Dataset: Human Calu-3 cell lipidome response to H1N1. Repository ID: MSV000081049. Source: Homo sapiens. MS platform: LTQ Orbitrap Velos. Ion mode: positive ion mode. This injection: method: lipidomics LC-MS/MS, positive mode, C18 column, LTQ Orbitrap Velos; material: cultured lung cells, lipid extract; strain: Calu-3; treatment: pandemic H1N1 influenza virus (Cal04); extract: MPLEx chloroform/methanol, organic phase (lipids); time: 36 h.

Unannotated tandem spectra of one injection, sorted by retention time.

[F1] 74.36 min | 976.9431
959.9480=1.00; 703.7334=0.39; 702.8259=0.31; 677.7345=0.25; 676.7490=0.24
958.7947=0.17; 565.6736=0.12; 592.6869=0.12; 649.7566=0.09; 621.7142=0.09
676.0366=0.09; 564.6530=0.09; 701.8135=0.08; 648.6287=0.08

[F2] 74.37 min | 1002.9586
986.0895=1.00; 985.3207=0.27; 703.8518=0.24; 702.8059=0.22; 675.8951=0.17
426.0657=0.12; 729.8638=0.10; 678.1066=0.09; 942.8649=0.08; 968.2072=0.08
984.0660=0.07; 635.7809=0.07; 389.9680=0.06; 717.7823=0.05

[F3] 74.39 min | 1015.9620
716.7162=1.00; 998.0640=0.78; 715.7153=0.47; 999.0557=0.46; 687.6113=0.43
942.1570=0.38; 632.5925=0.29; 973.5616=0.26; 425.0411=0.23; 997.3870=0.23
453.0695=0.23; 426.0242=0.22; 390.0186=0.22; 627.5302=0.22

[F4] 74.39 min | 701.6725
97.1001=1.00; 111.1156=0.49; 95.0845=0.26; 109.1000=0.23; 125.1309=0.11
123.1154=0.10; 121.0997=0.09; 135.1153=0.08; 701.6731=0.08; 137.1308=0.06
149.1306=0.05

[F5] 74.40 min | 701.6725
391.3682=1.00; 701.6632=0.71; 419.5062=0.47; 373.3275=0.41; 307.2440=0.37
401.4616=0.28; 683.6797=0.25; 289.2160=0.20; 207.2017=0.13; 275.3264=0.12
247.2072=0.12; 191.2350=0.11; 433.4754=0.10; 179.2001=0.10

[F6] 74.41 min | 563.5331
307.2578=1.00; 545.4649=0.73; 289.2535=0.41; 281.3476=0.41; 297.3293=0.21
546.5490=0.18; 503.3233=0.15; 527.5215=0.13; 177.2005=0.13; 141.0892=0.12
135.1516=0.12; 323.3093=0.12; 123.1220=0.11; 505.3918=0.10

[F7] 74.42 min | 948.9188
903.1960=1.00; 931.1259=0.83; 903.8802=0.73; 917.7673=0.71; 526.3345=0.58
890.2446=0.38; 695.2965=0.35; 761.4371=0.33; 932.0837=0.32; 939.7355=0.31
919.1077=0.30; 639.6177=0.25; 465.3596=0.24; 729.6611=0.22

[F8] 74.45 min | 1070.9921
687.8064=1.00; 771.8153=0.61; 1054.1357=0.59; 659.7426=0.42; 1052.8181=0.34
715.6846=0.29; 1010.9836=0.20; 1035.9393=0.20; 685.7839=0.15; 770.6691=0.14
713.7809=0.13; 689.9532=0.13; 798.0178=0.12; 1039.3702=0.11

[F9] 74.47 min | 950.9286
677.7885=1.00; 933.7985=0.63; 651.7139=0.38; 932.7981=0.22; 565.7142=0.18
579.5868=0.14; 890.4891=0.14; 676.8716=0.13; 827.5605=0.13; 650.7687=0.12
649.9392=0.12; 277.2478=0.12; 546.5101=0.09; 892.5774=0.09

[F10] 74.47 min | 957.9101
97.1001=1.00; 111.1156=0.50; 95.0845=0.44; 257.2441=0.42; 109.1000=0.34
135.1154=0.27; 123.1156=0.24; 285.2754=0.24; 149.1305=0.21; 121.1000=0.20
265.2497=0.18; 137.1311=0.16; 125.1314=0.15; 163.1459=0.13

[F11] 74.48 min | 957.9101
701.6942=1.00; 675.7280=0.45; 647.7381=0.31; 563.6456=0.20; 673.7448=0.18
591.6469=0.17; 939.8894=0.16; 605.7079=0.12; 715.7550=0.11; 619.7612=0.09
589.7048=0.07; 603.7616=0.07; 702.3906=0.06; 529.6943=0.04

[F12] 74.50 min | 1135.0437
1117.2408=1.00; 1118.4148=0.30; 913.1511=0.24; 1133.2023=0.21; 1010.7987=0.21
930.4940=0.19; 621.6027=0.17; 1099.1359=0.16; 1108.1659=0.15; 514.4233=0.15
869.8752=0.14; 1077.1667=0.13; 1105.6779=0.13; 716.8972=0.13

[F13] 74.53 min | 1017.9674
1017.9652=1.00; 718.8198=0.74; 716.6418=0.60; 1000.9807=0.45; 717.8574=0.32
604.6838=0.30; 603.5932=0.24; 690.8070=0.23; 999.7356=0.18; 632.7860=0.15
605.8215=0.12; 606.7505=0.10; 689.8747=0.08; 663.6725=0.08

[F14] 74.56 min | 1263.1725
1246.3048=1.00; 1186.3685=0.34; 1244.4838=0.29; 503.2166=0.26; 913.6499=0.25
1245.1713=0.25; 1082.1528=0.23; 1232.9050=0.21; 617.7146=0.21; 1219.4406=0.21
1203.3901=0.20; 1127.1726=0.19; 1162.8329=0.19; 1221.1494=0.18

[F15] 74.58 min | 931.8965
675.7559=1.00; 563.6141=0.58; 649.7036=0.38; 663.7522=0.20; 632.5757=0.17
914.9174=0.15; 647.7807=0.11; 603.5985=0.10; 913.7195=0.10; 631.8135=0.07
593.6835=0.07; 621.7482=0.06; 577.6371=0.06; 576.6042=0.05

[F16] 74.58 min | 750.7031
184.0710=1.00; 185.0746=0.25; 387.2847=0.15; 361.2702=0.10; 400.9913=0.09
186.0757=0.07; 398.9925=0.05; 95.0845=0.04

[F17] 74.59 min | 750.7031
732.3195=1.00; 733.5208=0.65; 183.9818=0.62; 692.5591=0.46; 705.2129=0.39
690.4773=0.36; 707.4463=0.34; 320.3629=0.30; 708.5963=0.28; 676.7876=0.28
365.3351=0.28; 679.4316=0.27; 654.8518=0.26; 576.3695=0.26

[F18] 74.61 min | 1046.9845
747.7621=1.00; 632.6987=0.97; 746.9047=0.74; 719.7997=0.72; 1030.1014=0.65
718.9742=0.61; 631.7365=0.41; 633.7468=0.40; 746.0549=0.39; 690.6458=0.34
660.7061=0.33; 578.8081=0.30; 661.7226=0.28; 717.7960=0.23

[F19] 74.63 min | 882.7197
184.0274=1.00; 600.6515=0.16; 625.8334=0.11; 864.9312=0.10; 840.5148=0.05
865.9047=0.05; 627.6575=0.05; 770.8735=0.05; 873.4028=0.04; 823.8551=0.04
184.9050=0.04

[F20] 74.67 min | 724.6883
706.5223=1.00; 364.2625=0.52; 707.3967=0.42; 681.5547=0.29; 361.3412=0.28
688.5748=0.14; 667.6674=0.10; 695.7250=0.09; 640.8041=0.08; 407.3952=0.07
453.3309=0.07; 702.8728=0.07; 476.3629=0.07; 709.0930=0.07

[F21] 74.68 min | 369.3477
369.3472=1.00; 147.1151=0.16; 161.1306=0.15; 135.1153=0.13; 109.1000=0.08
149.1307=0.07; 175.1459=0.07; 95.0845=0.07; 259.2390=0.07; 215.1766=0.06
243.2078=0.06; 203.1769=0.06; 189.1614=0.06; 257.2235=0.05

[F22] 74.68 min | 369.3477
243.2044=1.00; 287.2374=0.84; 233.1849=0.77; 203.1336=0.62; 259.2199=0.61
161.0902=0.58; 257.1859=0.57; 189.1328=0.47; 215.1447=0.47; 273.2484=0.46
147.0776=0.45; 135.0817=0.44; 229.1523=0.33; 149.0846=0.32

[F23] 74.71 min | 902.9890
603.5898=1.00; 885.7982=0.55; 843.8682=0.15; 629.6672=0.11; 605.7066=0.09
887.2966=0.09; 884.9020=0.09; 842.8324=0.08; 601.6922=0.08; 577.6024=0.08
492.4467=0.07; 866.5966=0.05; 520.5978=0.05

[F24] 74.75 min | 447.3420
289.0752=1.00; 141.0605=0.52; 307.2242=0.30; 429.3047=0.13; 430.2722=0.06

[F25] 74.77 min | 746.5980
183.9755=1.00; 605.6495=0.09; 547.4125=0.07; 729.6351=0.06; 728.6060=0.05

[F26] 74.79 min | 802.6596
184.0003=1.00; 784.5437=0.06

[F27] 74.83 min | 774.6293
183.9747=1.00; 756.7500=0.08; 731.6135=0.07; 757.5508=0.05

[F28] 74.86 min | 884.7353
184.0725=1.00; 866.7557=0.26; 825.8464=0.09; 628.8368=0.08; 827.0450=0.08
867.8293=0.07; 627.6209=0.07; 772.6080=0.06; 602.3103=0.06; 592.5302=0.06
601.4901=0.06; 600.7111=0.05; 478.4861=0.05; 824.6626=0.05

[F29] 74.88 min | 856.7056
183.9785=1.00

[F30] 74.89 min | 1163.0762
1145.3544=1.00; 889.9026=0.91; 1122.2529=0.90; 1102.9304=0.47; 1107.9907=0.46
1047.3201=0.40; 1146.3291=0.40; 1120.3046=0.36; 1074.0769=0.34; 1107.0840=0.34
1103.6748=0.33; 559.3767=0.32; 1142.1927=0.29; 1117.4103=0.29

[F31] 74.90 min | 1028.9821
1028.9753=1.00; 1012.0968=0.69; 729.8313=0.46; 673.7821=0.31; 701.8013=0.30
1010.1339=0.29; 755.6084=0.28; 987.8359=0.24; 1011.1442=0.20; 757.7759=0.17
426.1505=0.15; 997.8606=0.15; 984.8419=0.15; 647.5448=0.15

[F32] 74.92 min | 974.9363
957.6699=1.00; 956.1914=0.50; 915.7030=0.49; 718.4796=0.45; 944.8781=0.41
839.0870=0.30; 938.0529=0.28; 958.8903=0.26; 377.2297=0.25; 890.9197=0.25
704.0826=0.24; 840.5905=0.22; 918.3517=0.21; 574.6219=0.21

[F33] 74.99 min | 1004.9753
988.1077=1.00; 705.7137=0.38; 1004.9611=0.36; 731.7654=0.34; 987.3099=0.24
704.8783=0.22; 730.7632=0.21; 649.6884=0.20; 970.0911=0.16; 676.7747=0.14
677.6345=0.14; 592.6193=0.11; 648.8095=0.11; 620.6315=0.10

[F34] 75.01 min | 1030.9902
1014.1622=1.00; 1012.4225=0.58; 1013.4111=0.51; 731.8101=0.22; 757.8638=0.19
647.7866=0.18; 663.7068=0.14; 619.7264=0.14; 730.8092=0.13; 678.1860=0.13
675.8149=0.13; 674.7921=0.12; 661.6410=0.12; 969.9218=0.12

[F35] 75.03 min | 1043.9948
1025.7253=1.00; 932.2065=0.66; 997.9352=0.64; 390.2336=0.46; 790.7002=0.44
965.6519=0.39; 692.6331=0.38; 1007.9464=0.37; 1009.1962=0.36; 759.9760=0.35
983.7640=0.35; 330.9663=0.33; 1039.1141=0.32; 981.4177=0.31

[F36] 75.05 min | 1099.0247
1082.1058=1.00; 1081.0338=0.59; 799.8702=0.56; 715.7762=0.40; 717.8719=0.33
713.7804=0.29; 426.0046=0.24; 603.6567=0.24; 685.8009=0.23; 687.6931=0.22
631.6614=0.20; 451.0955=0.20; 1013.3267=0.15; 888.1113=0.15

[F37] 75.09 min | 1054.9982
1036.9894=1.00; 1037.9908=0.98; 1013.0634=0.61; 826.6873=0.45; 967.0475=0.42
390.0501=0.37; 617.8445=0.36; 450.2145=0.32; 757.4231=0.31; 581.2098=0.29
752.6294=0.28; 1008.3285=0.27; 996.8203=0.26; 996.0448=0.25

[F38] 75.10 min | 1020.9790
663.6200=1.00; 719.6815=0.40; 95.0845=0.12; 109.0999=0.09; 97.1001=0.07
123.1153=0.06; 111.1156=0.05

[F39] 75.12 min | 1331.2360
1315.3409=1.00; 1314.3719=0.12; 1313.3456=0.08; 313.3383=0.06; 549.4343=0.05
490.4430=0.05; 339.3214=0.05; 1300.3165=0.05; 1108.1282=0.05; 960.8330=0.05
295.2213=0.04; 815.8666=0.04; 953.8827=0.04; 544.5281=0.04

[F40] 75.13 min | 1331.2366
1288.6010=1.00; 1271.5397=0.91; 1313.7257=0.78; 1225.1044=0.66; 943.0717=0.60
690.6606=0.42; 1280.3715=0.40; 1273.4872=0.36; 1312.5564=0.33; 1307.4614=0.32
461.4323=0.31; 928.7950=0.31; 917.9510=0.30; 283.3547=0.30

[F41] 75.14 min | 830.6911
184.0153=1.00

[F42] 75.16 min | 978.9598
961.6686=1.00; 705.7919=0.93; 574.5603=0.65; 575.5214=0.58; 960.0826=0.58
651.5055=0.37; 696.3867=0.34; 576.3422=0.32; 962.3975=0.31; 942.5413=0.31
919.9734=0.30; 305.9523=0.30; 920.7853=0.29; 704.9788=0.26

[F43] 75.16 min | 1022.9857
664.6236=1.00; 665.6263=0.96; 721.6878=0.47; 720.6852=0.36; 663.6191=0.28
95.0844=0.17; 109.0999=0.16; 97.1001=0.13; 123.1154=0.10; 719.6782=0.08
111.1157=0.07; 137.1306=0.05; 96.0876=0.05; 267.2646=0.04

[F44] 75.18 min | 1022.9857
664.6875=1.00; 665.6643=0.90; 663.6730=0.33; 721.7244=0.25; 720.7255=0.22
719.6869=0.05

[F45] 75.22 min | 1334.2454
1317.3326=1.00; 1249.7273=0.31; 1277.3800=0.30; 1316.3557=0.29; 1274.5112=0.29
1315.6339=0.27; 1054.4707=0.27; 1234.2717=0.26; 551.6967=0.23; 1093.2350=0.21
696.7369=0.21; 709.8917=0.21; 1061.8052=0.20; 1318.4625=0.19

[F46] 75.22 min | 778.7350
184.0709=1.00; 185.0742=0.25; 186.0754=0.11; 654.6079=0.04

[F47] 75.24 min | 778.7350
760.5367=1.00; 184.1428=0.59; 754.0179=0.46; 736.1997=0.45; 720.6472=0.35
758.2961=0.34; 752.9631=0.30; 733.4225=0.28; 718.7599=0.27; 666.6998=0.26
523.3370=0.26; 539.6233=0.25; 763.0511=0.25; 416.3107=0.23

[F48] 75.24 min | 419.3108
149.0215=1.00; 419.3096=0.18; 135.0789=0.16; 117.0687=0.05

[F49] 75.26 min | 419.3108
275.0846=1.00; 127.0958=0.50; 293.1563=0.42; 401.2538=0.35; 149.0027=0.13
402.3210=0.13; 85.1149=0.09; 359.2962=0.04; 361.2826=0.04

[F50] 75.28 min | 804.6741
183.9760=1.00; 786.5293=0.11; 787.7495=0.06

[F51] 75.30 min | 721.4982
183.9846=1.00; 703.6165=0.23; 661.4521=0.11; 704.4711=0.11; 185.0505=0.10
702.8376=0.09; 660.5710=0.06; 548.9602=0.06; 511.6842=0.05; 538.5786=0.05
580.5750=0.05; 593.6989=0.04

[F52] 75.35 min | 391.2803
279.0978=1.00; 148.9093=0.79; 113.0357=0.28; 166.9673=0.20; 261.1625=0.17
373.3337=0.06

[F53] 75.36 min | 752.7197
392.2961=1.00; 735.6172=0.80; 734.5204=0.60; 364.3042=0.36; 694.2623=0.24
389.3637=0.24; 361.3263=0.22; 611.6791=0.16; 691.4641=0.10; 709.5907=0.09
390.2802=0.09; 692.6036=0.06; 743.5641=0.05; 693.3788=0.05

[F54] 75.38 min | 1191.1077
1173.1963=1.00; 1146.3602=0.64; 1057.0708=0.34; 1024.0115=0.32; 890.0757=0.31
1147.2225=0.29; 1134.0785=0.23; 960.2982=0.21; 530.3662=0.21; 917.8242=0.19
1042.5249=0.19; 1175.3312=0.18; 1155.6239=0.16; 331.1716=0.14

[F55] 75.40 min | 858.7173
183.9611=1.00; 185.0830=0.14; 185.9572=0.06; 841.6660=0.06; 840.6326=0.06

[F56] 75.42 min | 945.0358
927.9877=1.00; 885.7124=0.40; 926.9451=0.39; 901.8927=0.21; 884.6499=0.20
645.6093=0.19; 887.0559=0.19; 883.8689=0.17; 784.4276=0.17; 874.0491=0.16
908.5802=0.14; 865.7290=0.13; 899.5624=0.13; 867.3815=0.13

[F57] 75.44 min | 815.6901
183.9827=1.00; 797.6554=0.67; 798.7250=0.13; 780.6975=0.12; 755.4121=0.12
791.7328=0.11; 789.6343=0.09; 801.1517=0.08; 753.8013=0.07; 785.2183=0.07
522.5618=0.07; 742.1632=0.07; 786.9109=0.06; 537.8619=0.06

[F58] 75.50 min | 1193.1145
891.8510=1.00; 920.0308=0.79; 1175.2396=0.56; 890.8893=0.49; 1174.5059=0.34
1184.4194=0.26; 1150.3846=0.18; 1135.4653=0.16; 1110.0112=0.13; 919.0199=0.13
1077.3405=0.12; 1176.4092=0.12; 1130.2220=0.11; 1106.7699=0.10

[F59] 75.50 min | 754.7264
400.9911=1.00; 363.2840=0.83; 391.3114=0.38; 184.0709=0.36; 133.0849=0.34
495.4378=0.33; 135.0786=0.29; 481.4253=0.29; 392.2912=0.26; 509.4445=0.23
399.9932=0.21; 571.4581=0.20; 390.3081=0.19; 362.2741=0.19

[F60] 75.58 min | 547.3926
305.1017=1.00; 435.2680=0.51; 530.5003=0.41; 323.1376=0.25; 529.4588=0.20
489.3616=0.06; 417.2233=0.05

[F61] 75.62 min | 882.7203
184.0135=1.00; 823.6851=0.22; 864.5385=0.16; 616.5071=0.12; 770.9839=0.11
599.5969=0.10; 822.8132=0.09; 600.6197=0.08; 865.6224=0.07; 626.4567=0.05
625.7340=0.04; 723.6517=0.04

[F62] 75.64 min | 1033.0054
1016.0140=1.00; 1014.8774=0.68; 999.8279=0.58; 733.6843=0.36; 649.7286=0.28
994.3566=0.27; 996.8070=0.18; 985.6741=0.18; 676.9270=0.17; 974.8451=0.15
1001.0892=0.15; 804.2772=0.14; 937.7914=0.13; 941.2113=0.12

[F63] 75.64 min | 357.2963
115.0376=1.00; 287.0038=0.26; 332.9331=0.12; 109.0995=0.10; 314.9222=0.10
339.2277=0.09; 95.0846=0.08; 315.1698=0.05; 266.9962=0.05; 290.9218=0.05
323.3847=0.05; 268.9929=0.05; 116.9676=0.05; 313.8799=0.04

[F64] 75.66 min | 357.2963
245.2257=1.00; 339.2073=0.81; 115.0685=0.55; 297.1552=0.32; 133.0883=0.30
227.2233=0.25; 340.3252=0.20; 283.3115=0.15; 269.1108=0.12; 325.3576=0.12
299.0695=0.11; 265.2702=0.09; 348.7236=0.08; 228.9645=0.07

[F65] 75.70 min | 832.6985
184.0329=1.00; 185.1029=0.38; 815.5807=0.13; 186.0609=0.10; 814.7061=0.09
772.7865=0.09; 482.4695=0.05; 690.8663=0.04; 773.6089=0.04; 794.2112=0.04
706.6729=0.04; 566.4905=0.04

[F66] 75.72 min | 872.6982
184.0105=1.00; 855.7894=0.35; 854.8594=0.21; 575.5934=0.18; 853.9982=0.07
504.4428=0.07; 601.7740=0.07; 464.6872=0.07; 573.4993=0.07; 863.2321=0.06
577.4441=0.06; 525.4486=0.05; 687.7401=0.05; 492.3510=0.05

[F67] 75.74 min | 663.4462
495.2598=1.00; 551.3209=0.67; 607.3827=0.17; 439.1976=0.14

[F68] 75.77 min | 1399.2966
1383.5614=1.00; 1382.7888=0.29; 1023.0483=0.18; 818.0068=0.13; 1213.2753=0.11
1227.1824=0.11; 1055.1643=0.09; 887.1094=0.09; 1165.3584=0.09; 1043.1185=0.09
1097.0436=0.08; 1340.4286=0.08; 1281.4677=0.07; 578.4733=0.07

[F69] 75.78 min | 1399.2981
1382.4553=1.00; 1287.4478=0.69; 1332.7520=0.65; 1380.9158=0.62; 1131.8685=0.60
1122.4297=0.57; 1257.4216=0.57; 1022.3890=0.52; 531.5895=0.50; 859.0778=0.42
451.4825=0.38; 415.9622=0.36; 529.7625=0.36; 349.2935=0.35

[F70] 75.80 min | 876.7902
577.5111=1.00; 603.5265=0.43; 184.0710=0.34; 265.2494=0.16; 95.0846=0.14
109.1000=0.13; 135.1151=0.10; 97.1000=0.08; 123.1156=0.07; 239.2339=0.07
121.0996=0.06; 247.2384=0.05; 575.4974=0.05; 146.9798=0.04

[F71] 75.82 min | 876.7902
577.5248=1.00; 603.6323=0.36; 817.7271=0.16; 859.8789=0.12; 579.5452=0.05
575.6209=0.04

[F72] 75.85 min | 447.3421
289.1332=1.00; 141.0482=0.56; 307.1606=0.26; 99.1075=0.12; 429.3549=0.12
85.0943=0.07; 149.0162=0.07; 288.2607=0.06; 387.3284=0.05; 430.3794=0.04

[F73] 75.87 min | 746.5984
184.0087=1.00; 605.5357=0.24; 547.3505=0.07; 728.8446=0.04

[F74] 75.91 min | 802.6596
184.0001=1.00; 785.0056=0.07; 784.2584=0.06

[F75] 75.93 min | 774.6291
184.0080=1.00; 731.6007=0.09; 756.4479=0.06

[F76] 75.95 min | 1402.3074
1341.9265=1.00; 1385.4254=0.83; 1288.3063=0.78; 1384.4695=0.61; 1380.0802=0.55
1316.8298=0.48; 953.8947=0.45; 1235.0542=0.40; 1180.2887=0.37; 1340.7177=0.35
1390.6458=0.35; 1250.3694=0.33; 1020.9929=0.33; 709.9906=0.32

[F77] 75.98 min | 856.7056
184.0319=1.00

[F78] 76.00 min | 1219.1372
917.9395=1.00; 1159.0354=0.24; 1181.6367=0.24; 826.8579=0.22; 1201.8743=0.16
1028.6552=0.14; 1176.7349=0.12; 1175.0553=0.11; 1089.9618=0.11; 914.8644=0.11
1215.9543=0.11; 1177.9072=0.11; 1183.4429=0.11; 675.2843=0.10

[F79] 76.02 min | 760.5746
184.0054=1.00; 743.6735=0.09; 702.4844=0.08; 619.7147=0.06; 742.5844=0.05
547.3278=0.04

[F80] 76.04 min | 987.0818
969.9342=1.00; 687.7192=0.93; 603.6239=0.51; 968.7957=0.29; 927.1614=0.16
713.8442=0.14; 689.7408=0.11; 942.6661=0.10; 970.6343=0.10; 800.2700=0.09
715.7166=0.08; 896.6731=0.07; 347.3195=0.07; 630.6264=0.07

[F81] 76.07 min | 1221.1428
919.0176=1.00; 919.9921=0.98; 1162.2462=0.66; 1203.6663=0.47; 1164.3878=0.38
1175.1460=0.34; 1176.6830=0.31; 1120.9402=0.25; 969.9072=0.19; 1139.1638=0.18
673.8140=0.17; 1202.5784=0.17; 1204.2906=0.15; 1065.2693=0.15

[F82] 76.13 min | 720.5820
183.9997=1.00; 703.4653=0.15; 702.4250=0.14; 662.6522=0.05; 579.4865=0.05

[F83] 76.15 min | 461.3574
443.3845=1.00; 444.2889=0.57; 289.1643=0.46; 403.2379=0.40; 401.2802=0.40
303.1899=0.31; 452.3580=0.25; 141.1400=0.19; 321.2676=0.16; 155.1588=0.13
387.3102=0.13; 261.2351=0.10; 307.2545=0.10; 329.2581=0.09

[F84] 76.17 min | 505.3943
487.4159=1.00; 488.3335=0.48; 445.4537=0.20; 447.2911=0.15; 496.7879=0.13
497.4875=0.10; 483.8255=0.10; 489.5208=0.09; 443.3077=0.09; 474.0087=0.08
459.3377=0.08; 446.3690=0.07; 235.2061=0.07; 470.3553=0.07

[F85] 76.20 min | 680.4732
662.4071=1.00; 624.5146=0.75; 663.4603=0.72; 622.3472=0.17; 620.4466=0.17
671.2656=0.16; 644.4340=0.11; 586.0516=0.09; 592.4450=0.08; 599.2864=0.08
636.7046=0.08; 343.1040=0.07; 353.2567=0.07; 424.2369=0.07

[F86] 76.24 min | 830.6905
184.0013=1.00

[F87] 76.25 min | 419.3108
149.0215=1.00; 135.0787=0.19; 109.0997=0.09; 360.8336=0.07; 95.0849=0.07
361.1661=0.06; 123.0793=0.05

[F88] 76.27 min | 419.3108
275.0678=1.00; 127.0462=0.44; 293.1915=0.35; 401.3656=0.35; 402.2407=0.17
148.9062=0.13; 85.0995=0.12; 359.1356=0.09; 361.1678=0.05; 289.1710=0.04

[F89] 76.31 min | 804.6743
183.9869=1.00; 786.5776=0.12; 787.7360=0.06; 663.5863=0.04; 773.1008=0.04

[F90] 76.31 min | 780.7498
146.9803=1.00; 184.0710=0.92; 397.7297=0.44; 586.6440=0.42; 399.0092=0.41
253.0270=0.39; 599.2903=0.38; 333.9921=0.38; 94.9416=0.37; 193.8835=0.37
631.0007=0.36; 425.4698=0.36; 576.4246=0.34; 90.9161=0.32

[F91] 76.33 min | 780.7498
762.6191=1.00; 763.6180=0.90; 721.6428=0.77; 722.5392=0.72; 737.5129=0.44
597.8212=0.42; 389.4365=0.40; 720.3519=0.37; 772.3724=0.29; 656.8800=0.26
733.1980=0.26; 392.4725=0.25; 765.7661=0.24; 668.5514=0.24
